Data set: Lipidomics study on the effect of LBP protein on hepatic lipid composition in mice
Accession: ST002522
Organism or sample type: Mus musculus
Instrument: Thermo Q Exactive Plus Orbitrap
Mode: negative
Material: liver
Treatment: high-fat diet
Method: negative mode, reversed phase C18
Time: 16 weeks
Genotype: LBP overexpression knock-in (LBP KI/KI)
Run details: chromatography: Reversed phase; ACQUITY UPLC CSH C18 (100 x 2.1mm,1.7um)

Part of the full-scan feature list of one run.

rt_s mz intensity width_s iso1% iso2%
627 460.3273 4.8e4 8 - -
627 527.3917 4.4e4 11 - -
627 205.0699 3.6e4 11 - -
630 889.5773 2.2e5 6 - -
630 893.4839 1.4e5 10 - -
630 314.2397 6.9e4 33 - -
630 219.0854 6.8e4 35 - -
631 232.9298 8.1e4 15 - -
631 241.0236 8.0e4 39 - -
631 267.1948 6.4e4 71 - -
631 1040.4925 6.0e4 10 - -
631 249.8059 5.3e4 10 - -
633 880.5166 3.0e5 8 69 35
633 953.4688 2.5e5 7 81 -
633 829.5314 1.5e5 5 - -
633 900.5127 9.4e4 7 - -
633 255.1582 8.4e4 24 - -
633 269.1740 5.7e4 69 - -
634 1624.0439 2.4e5 7 105 67
634 894.4460 2.2e5 7 - -
634 1032.4671 2.1e5 10 61 -
634 886.4845 2.0e5 10 - -
634 948.5029 1.7e5 10 83 -
634 208.6307 1.3e5 7 - -
634 316.2552 1.1e5 33 - -
634 213.0749 9.0e4 29 - -
634 1025.4498 8.9e4 8 80 -
634 309.1687 8.6e4 17 - -
634 390.9045 7.5e4 11 - -
634 217.1060 6.7e4 24 - -
634 293.2103 6.3e4 14 - -
635 892.4811 3.0e5 10 - -
635 860.5376 2.1e5 8 70 -
635 916.4270 2.0e5 10 46 -
635 918.4830 1.7e5 10 77 -
635 762.5618 1.2e5 7 - -
635 1100.4558 1.0e5 10 - -
635 344.1330 9.6e4 35 - -
635 911.4652 8.3e4 8 - -
635 377.0830 7.4e4 19 - -
